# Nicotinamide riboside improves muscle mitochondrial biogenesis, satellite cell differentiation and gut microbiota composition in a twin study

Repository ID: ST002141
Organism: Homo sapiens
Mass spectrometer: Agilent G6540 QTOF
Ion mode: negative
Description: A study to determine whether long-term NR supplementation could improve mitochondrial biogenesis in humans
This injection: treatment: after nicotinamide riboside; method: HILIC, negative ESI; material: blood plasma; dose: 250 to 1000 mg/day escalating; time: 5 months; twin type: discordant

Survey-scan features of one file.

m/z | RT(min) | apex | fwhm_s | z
617.001 | 2.15 | 9.1e2 | 14 | -
657.000 | 2.15 | 8.6e2 | 25 | -
256.986 | 2.15 | 8.5e2 | 12 | -
312.991 | 2.15 | 8.4e2 | 7 | -
366.995 | 2.16 | 9.8e2 | 10 | -
669.002 | 2.16 | 9.7e2 | 31 | -
745.008 | 2.16 | 9.0e2 | 21 | -
486.993 | 2.16 | 8.7e2 | 4 | -
412.992 | 2.16 | 8.3e2 | 20 | -
306.998 | 2.17 | 1.1e3 | 15 | -
342.997 | 2.17 | 9.7e2 | 4 | -
643.001 | 2.17 | 9.6e2 | 36 | 1
404.993 | 2.17 | 9.6e2 | 11 | -
542.999 | 2.17 | 8.9e2 | 6 | -
702.998 | 2.17 | 8.7e2 | 39 | -
256.990 | 2.17 | 8.4e2 | 7 | -
733.002 | 2.17 | 8.1e2 | 13 | -
539.001 | 2.17 | 8.1e2 | 4 | -
420.997 | 2.18 | 1.1e3 | 24 | -
714.995 | 2.18 | 9.0e2 | 4 | -
606.997 | 2.18 | 8.7e2 | 18 | -
709.006 | 2.18 | 8.3e2 | 13 | -
314.991 | 2.19 | 1.3e3 | 24 | -
259.000 | 2.19 | 1.1e3 | 49 | -
394.988 | 2.19 | 9.7e2 | 30 | -
451.001 | 2.19 | 9.6e2 | 5 | -
304.996 | 2.19 | 8.7e2 | 7 | -
767.002 | 2.19 | 8.3e2 | 16 | -
590.994 | 2.19 | 8.1e2 | 7 | -
454.999 | 2.20 | 1.2e3 | 22 | -
505.003 | 2.20 | 1.1e3 | 6 | -
569.000 | 2.20 | 1.0e3 | 40 | -
566.998 | 2.21 | 1.2e3 | 31 | -
322.995 | 2.21 | 9.6e2 | 15 | -
538.995 | 2.21 | 8.9e2 | 37 | -
843.015 | 2.21 | 8.0e2 | 9 | -
392.993 | 2.22 | 1.1e3 | 9 | -
706.998 | 2.22 | 9.8e2 | 13 | -
226.993 | 2.22 | 9.8e2 | 10 | -
522.996 | 2.22 | 9.7e2 | 15 | -
402.994 | 2.22 | 8.9e2 | 17 | -
486.999 | 2.22 | 8.3e2 | 6 | -
324.993 | 2.23 | 1.1e3 | 26 | -
422.998 | 2.23 | 9.7e2 | 21 | -
514.993 | 2.23 | 9.4e2 | 9 | -
384.994 | 2.24 | 1.2e3 | 8 | -
599.001 | 2.24 | 1.1e3 | 17 | -
418.990 | 2.24 | 1.0e3 | 9 | -
677.006 | 2.24 | 9.6e2 | 8 | -
498.995 | 2.24 | 9.0e2 | 21 | -
442.993 | 2.25 | 1.1e3 | 27 | -
574.996 | 2.25 | 8.6e2 | 9 | -
622.997 | 2.25 | 8.6e2 | 26 | -
236.980 | 2.25 | 8.1e2 | 18 | -
508.999 | 2.26 | 1.2e3 | 6 | -
430.994 | 2.26 | 1.1e3 | 32 | -
274.995 | 2.26 | 1.1e3 | 9 | -
506.996 | 2.26 | 9.6e2 | 23 | -
424.987 | 2.26 | 8.7e2 | 12 | -
869.006 | 2.26 | 8.4e2 | 37 | -
336.993 | 2.26 | 8.3e2 | 4 | -
356.991 | 2.27 | 1.1e3 | 15 | -
540.996 | 2.27 | 9.0e2 | 18 | -
372.996 | 2.27 | 8.9e2 | 7 | -
416.999 | 2.27 | 8.7e2 | 7 | -
388.998 | 2.28 | 1.1e3 | 5 | -
512.998 | 2.28 | 1.0e3 | 20 | -
374.994 | 2.28 | 1.0e3 | 6 | -
526.998 | 2.28 | 9.8e2 | 8 | -
486.991 | 2.28 | 9.8e2 | 7 | -
378.994 | 2.28 | 9.0e2 | 4 | -
398.991 | 2.28 | 8.6e2 | 14 | -
484.992 | 2.29 | 1.0e3 | 6 | -
300.996 | 2.29 | 9.6e2 | 7 | -
763.003 | 2.29 | 9.4e2 | 41 | -
650.994 | 2.29 | 9.3e2 | 11 | -
410.993 | 2.29 | 8.9e2 | 11 | -
464.303 | 2.29 | 8.2e2 | 4 | -
440.996 | 2.30 | 1.2e3 | 72 | -
400.995 | 2.30 | 1.2e3 | 5 | -
370.994 | 2.30 | 1.0e3 | 8 | -
769.005 | 2.30 | 9.5e2 | 6 | -
424.993 | 2.30 | 9.5e2 | 10 | -
496.998 | 2.30 | 9.1e2 | 28 | -
671.002 | 2.30 | 8.6e2 | 21 | -
302.989 | 2.30 | 8.3e2 | 24 | -
358.992 | 2.31 | 1.2e3 | 4 | -
434.995 | 2.31 | 1.0e3 | 6 | -
426.987 | 2.32 | 1.0e3 | 8 | -
436.988 | 2.32 | 1.0e3 | 9 | -
520.998 | 2.32 | 9.2e2 | 15 | -
757.002 | 2.32 | 8.8e2 | 24 | -
532.995 | 2.32 | 8.5e2 | 9 | -
739.009 | 2.32 | 8.5e2 | 7 | -
693.004 | 2.32 | 8.2e2 | 18 | -
444.997 | 2.33 | 1.1e3 | 2 | -
616.996 | 2.33 | 9.6e2 | 18 | -
450.994 | 2.33 | 9.0e2 | 9 | -
350.994 | 2.34 | 1.1e3 | 9 | -
613.000 | 2.34 | 1.0e3 | 32 | -
